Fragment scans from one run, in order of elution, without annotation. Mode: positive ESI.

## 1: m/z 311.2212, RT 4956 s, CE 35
strong (>30%): 293.2773
medium (5-30%): 275.2996

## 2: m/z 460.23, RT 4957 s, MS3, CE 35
strong (>30%): 417.0905
medium (5-30%): 306.4084 289.3960 280.1877

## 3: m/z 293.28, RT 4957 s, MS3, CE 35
strong (>30%): 275.2451 235.1779 209.2261
medium (5-30%): 265.4569 250.7963 247.0399 233.0608 230.0569 225.1056 196.9815 194.3119 163.1802 139.2148 135.0034 110.8420
weak (<5%): 257.4534 190.8953 168.9530

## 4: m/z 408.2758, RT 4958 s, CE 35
strong (>30%): 390.3811 363.3715 285.1212 243.2374 173.0988 157.1604
medium (5-30%): 377.0797 373.2198 359.2893 343.1960 341.2693 281.1790 267.3043 265.1686 241.0930

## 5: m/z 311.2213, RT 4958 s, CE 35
strong (>30%): 293.1564
medium (5-30%): 275.2890 253.1789
weak (<5%): 235.1160

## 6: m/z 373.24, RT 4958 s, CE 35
strong (>30%): 355.2287 279.3356
medium (5-30%): 363.8509 356.2349 343.0286 311.7836 265.0745
weak (<5%): 356.9160 312.9374 261.2430 216.1249 122.9857

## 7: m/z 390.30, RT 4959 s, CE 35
strong (>30%): 341.3888
medium (5-30%): 358.8498 355.1929

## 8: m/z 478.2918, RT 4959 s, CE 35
strong (>30%): 460.3342 337.3396
medium (5-30%): 459.7122 437.1788 388.3798 370.7954
weak (<5%): 448.0206 442.5045

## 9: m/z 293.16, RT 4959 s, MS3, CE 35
strong (>30%): 275.2008 235.3287
medium (5-30%): 251.1561 250.2281 221.3961 217.2000 209.0018 153.1502 148.9857
weak (<5%): 189.4076 123.0735

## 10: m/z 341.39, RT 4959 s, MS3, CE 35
strong (>30%): 323.3297
medium (5-30%): 245.2644 135.1364 132.8020

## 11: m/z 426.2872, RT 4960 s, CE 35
strong (>30%): 410.9649 408.4932 407.8612 396.3262 393.3244 385.1735 376.9629 368.1264 350.0106 193.1199 146.8082
medium (5-30%): 411.6991 409.2707 374.1965 339.2440 278.0762 183.1842 121.0999

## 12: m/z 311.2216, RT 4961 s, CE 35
strong (>30%): 293.2626
medium (5-30%): 275.1217 252.9121 199.0048

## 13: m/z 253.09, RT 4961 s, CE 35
strong (>30%): 235.0482 150.9100
medium (5-30%): 225.1144 223.2631 217.0087 211.0401 207.1187 198.8981 197.0181 193.0005 191.0316 183.0178 177.1631 161.1206 155.0402 135.0920 123.1263 80.9313

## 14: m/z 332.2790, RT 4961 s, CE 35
strong (>30%): 314.2851 283.1495 279.2930 218.1750
medium (5-30%): 314.9773 296.8921 269.1550 251.0674 237.2809 222.8738 188.9320 185.2385 183.0049 163.0863 147.1483 130.9086

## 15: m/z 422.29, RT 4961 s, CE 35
strong (>30%): 404.3010 265.2208
medium (5-30%): 405.1169 377.0967 373.0064 370.9137 368.9900 359.0138 355.2676 343.1605 339.3057 332.1898 315.1339 299.0854 279.3205 215.1030 175.0711 126.9102

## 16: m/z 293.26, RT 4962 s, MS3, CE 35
strong (>30%): 275.1170 235.1113
medium (5-30%): 285.7401 257.2125 251.0874 233.0768 208.7834 197.2839 191.4316 177.2459 169.1400 164.8408 161.0447 159.1704 153.2005 149.1027 117.0307 110.7978

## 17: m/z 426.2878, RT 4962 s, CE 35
strong (>30%): 408.2426
medium (5-30%): 411.2959 409.4280 406.0250 367.2658 365.7212 363.9939 363.3866 353.9562 327.6607 298.2550 297.3330 245.0207 201.0867 151.1013
weak (<5%): 323.1294 274.1965 242.7585

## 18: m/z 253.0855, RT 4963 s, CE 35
strong (>30%): 235.2095 225.1385 151.0725
medium (5-30%): 238.2437 222.9635 217.0953 210.9432 199.2250 197.2121 195.1236 194.0697 193.0147 175.1703 167.1791 128.9880
weak (<5%): 179.0000 127.0006 94.9751

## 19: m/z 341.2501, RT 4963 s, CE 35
strong (>30%): 324.3397
medium (5-30%): 293.2532 282.3279 275.3423 246.2966
weak (<5%): 247.2147

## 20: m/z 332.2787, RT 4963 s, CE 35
strong (>30%): 315.0856 314.1290 305.1367 301.1331 289.1856 279.1958 240.1013 239.0595 225.0401 158.8400
medium (5-30%): 276.2822 268.7443 208.9981 202.9927 184.9866 138.8687 112.9818 99.0213

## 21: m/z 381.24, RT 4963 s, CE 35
strong (>30%): 363.1991
medium (5-30%): 340.2104 307.0967 301.1318 293.3075 283.2943
weak (<5%): 335.9114 275.1581

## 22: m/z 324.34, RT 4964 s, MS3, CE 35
strong (>30%): 282.2733 280.2812 248.3510 246.4572 226.1944 215.5108 210.2511 197.0976 145.1231
medium (5-30%): 185.9697

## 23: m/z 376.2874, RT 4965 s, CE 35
strong (>30%): 359.1706 341.2917 327.3338
medium (5-30%): 335.1794 305.3720 296.9636
weak (<5%): 324.9112 265.0623

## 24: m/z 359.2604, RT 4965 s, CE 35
strong (>30%): 341.2977
medium (5-30%): 340.6628 273.0035 251.2797 239.1993
weak (<5%): 323.3986 265.0942 148.9418

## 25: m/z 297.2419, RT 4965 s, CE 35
strong (>30%): 279.2714
medium (5-30%): 239.0678 197.0915 169.0240

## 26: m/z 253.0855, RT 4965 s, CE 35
strong (>30%): 235.2214 151.0882
medium (5-30%): 221.1687 211.1751 169.9124 166.9251 155.0903 153.1560 127.0274 95.1186

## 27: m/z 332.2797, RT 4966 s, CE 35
strong (>30%): 315.1953 283.1693 261.1771 159.0699 134.9081
medium (5-30%): 239.1782 225.1569 120.9852

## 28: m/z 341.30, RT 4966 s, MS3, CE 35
strong (>30%): 323.2847
medium (5-30%): 247.3441 233.1548 187.1748 173.0316 151.0567 134.9076 133.0252 121.0066
weak (<5%): 305.2821 257.0773 243.3741

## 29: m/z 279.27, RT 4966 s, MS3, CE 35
strong (>30%): 261.2239 243.1654
medium (5-30%): 237.2227 235.2061 221.1592 219.2809 195.2273 189.3790 183.0212 179.2217 173.3223 169.1978 163.1310 148.9839 132.9858 123.1279 109.0348 104.8942

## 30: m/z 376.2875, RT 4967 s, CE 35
strong (>30%): 359.0997 341.2642
medium (5-30%): 357.9228 345.1137 327.3817 326.7096 255.3202 243.2829 140.8958
weak (<5%): 313.2037 290.9789 265.2996 116.9932

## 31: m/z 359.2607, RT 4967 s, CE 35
strong (>30%): 341.3513
medium (5-30%): 251.2736
weak (<5%): 349.9237

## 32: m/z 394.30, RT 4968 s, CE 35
strong (>30%): 376.1296 341.3250
medium (5-30%): 385.1809 377.1812 367.0427 353.4004 351.9961 348.7714 344.8223 336.3506 335.1993 327.1992 323.3631 282.2368 257.1642 159.0964 135.1357 133.1481

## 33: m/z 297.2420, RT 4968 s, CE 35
strong (>30%): 279.2208
medium (5-30%): 196.9508
weak (<5%): 261.1845 221.1520

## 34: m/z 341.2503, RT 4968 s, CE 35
strong (>30%): 324.2679
medium (5-30%): 323.1022 292.9540
weak (<5%): 325.2031

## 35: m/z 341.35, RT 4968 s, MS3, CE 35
strong (>30%): 323.2374 251.6250
medium (5-30%): 338.4725 305.1602 271.2235 267.4448 247.1978 233.0157 177.1392 173.0610 159.2231 135.0025 119.0857

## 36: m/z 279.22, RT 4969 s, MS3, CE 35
strong (>30%): 261.1427 243.1690 221.1650
medium (5-30%): 251.1938 237.3118 233.4357 219.2877 203.1060 201.0181 180.9371 175.1760 169.0084 148.6997 136.8732 131.2321 120.8788 113.1300 108.8715

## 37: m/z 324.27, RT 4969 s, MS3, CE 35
strong (>30%): 306.4621 288.2698 254.2462 226.4336 222.3525 216.9731 195.1607 184.3044 183.5774 166.0507 157.2065 130.1884 121.0701 118.9835
medium (5-30%): 169.1018 152.1129 103.9945

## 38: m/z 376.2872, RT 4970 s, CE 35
strong (>30%): 358.9695 341.2715 327.2641
medium (5-30%): 357.3689 345.3140 309.2029 243.1897

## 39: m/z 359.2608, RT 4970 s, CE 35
strong (>30%): 341.3875
medium (5-30%): 265.2782 251.2876
weak (<5%): 323.2667

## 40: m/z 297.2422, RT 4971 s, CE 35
strong (>30%): 279.2396
medium (5-30%): 239.2149 197.0351

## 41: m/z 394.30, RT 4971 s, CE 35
strong (>30%): 376.3412 353.1879 341.3112 302.1177 280.7113 193.8641 174.9439
medium (5-30%): 385.9392 376.9898 359.1661 323.1064 320.1161 291.1182 289.1793 271.7357 167.8078

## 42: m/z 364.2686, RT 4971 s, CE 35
strong (>30%): 347.0730 346.1525 305.2190
medium (5-30%): 334.8550 328.7400 323.3196 315.1689 286.8789 285.8969 277.2373 205.2217 203.0750 175.0303 169.0307 155.1263 149.0500 147.1178 113.0183

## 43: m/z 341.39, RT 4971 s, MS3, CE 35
strong (>30%): 323.1121 305.5161 251.3431
medium (5-30%): 296.9987 271.2289 197.0869 163.0566 159.2281 120.9096 109.2190 108.4003

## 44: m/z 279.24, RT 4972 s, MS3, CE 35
strong (>30%): 261.2435 243.2285 221.3220 182.9710 132.9922 111.0286
medium (5-30%): 235.0712 233.4963 203.3384 195.0990 165.0520 163.2772 161.1892 147.0326 136.9373 121.0421 99.0229 84.8739

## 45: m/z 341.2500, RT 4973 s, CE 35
strong (>30%): 323.2470
weak (<5%): 247.2798

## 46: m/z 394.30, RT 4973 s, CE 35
strong (>30%): 363.1435 341.2831 323.3458 317.8712 308.3298 268.0661
medium (5-30%): 357.6934 344.3578 270.9833 201.1928

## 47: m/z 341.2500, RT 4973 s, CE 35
strong (>30%): 325.2733
medium (5-30%): 307.1321
weak (<5%): 294.1955

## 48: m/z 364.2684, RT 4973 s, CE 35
strong (>30%): 355.3080 347.0788 346.1049 332.2535 305.1746 245.1632 244.2453 203.1253
medium (5-30%): 329.0703 323.2029 320.7713 313.1953 211.1493 177.1525 175.1151 171.1968 132.9994 127.0084

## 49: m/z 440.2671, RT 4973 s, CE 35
strong (>30%): 422.9262 422.3031 387.0100 371.2890 283.9753
medium (5-30%): 412.4939 403.9084 366.2130 348.2260 345.2807 339.2860 327.2165 319.8906 286.0957 238.9842

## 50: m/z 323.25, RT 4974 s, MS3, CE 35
strong (>30%): 305.2794 253.2319 245.3140 197.0041 183.0762 169.1501 120.9621
medium (5-30%): 281.2292 279.1279 277.3265 267.2607 247.2571 205.1000 198.9100 189.1488 163.1818 159.3491 142.9520

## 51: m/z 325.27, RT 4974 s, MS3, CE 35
strong (>30%): 307.2926
medium (5-30%): 279.0729 247.0550 225.3118 199.1606 197.2123 195.0990 182.9670 170.9503 169.0378 165.2123 163.3831 157.1113 143.0347 129.1115 123.0608
weak (<5%): 210.8888 197.9871

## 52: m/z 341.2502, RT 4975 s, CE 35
strong (>30%): 323.3007

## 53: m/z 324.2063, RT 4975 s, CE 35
strong (>30%): 268.2027
weak (<5%): 212.2248

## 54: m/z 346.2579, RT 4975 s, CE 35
strong (>30%): 329.2169 328.2557 310.7590 275.2537 251.1609 235.2231
medium (5-30%): 314.9659 297.2173 293.3134 268.8588 240.8735 237.2504 233.0749 221.2011 214.9070 179.2219 137.0224 134.8896

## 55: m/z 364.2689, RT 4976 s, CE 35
strong (>30%): 347.1021 346.1302 305.1827 139.1346
medium (5-30%): 358.3213 325.0074 311.2616 307.2112 297.3482 286.9415 274.1245 265.0435 236.9591 209.0696 203.0744 163.0612 121.1594 118.8473

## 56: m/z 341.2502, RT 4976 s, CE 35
strong (>30%): 325.2827
weak (<5%): 307.1614

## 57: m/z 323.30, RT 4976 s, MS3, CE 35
strong (>30%): 305.1650 247.3549 245.2031
medium (5-30%): 295.1178 287.2300 281.3704 267.1724 263.1846 253.1631 239.1193 212.9898 195.0663 183.1844 180.9810 168.9353 140.9979 121.1306 94.9833

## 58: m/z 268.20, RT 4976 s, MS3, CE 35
strong (>30%): 212.0643

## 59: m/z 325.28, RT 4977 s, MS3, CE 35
strong (>30%): 307.2869 247.2964
medium (5-30%): 297.3870 245.4817 197.0157 173.2899 170.9102 169.1339 144.9181 137.0100 120.9981
weak (<5%): 283.4722 165.1373 151.3170 140.2700

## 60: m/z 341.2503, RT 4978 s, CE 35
strong (>30%): 323.3491

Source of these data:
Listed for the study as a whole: food metagenome, blank sample
Instrument: LTQ-FT (Thermo Fisher Scientific)
This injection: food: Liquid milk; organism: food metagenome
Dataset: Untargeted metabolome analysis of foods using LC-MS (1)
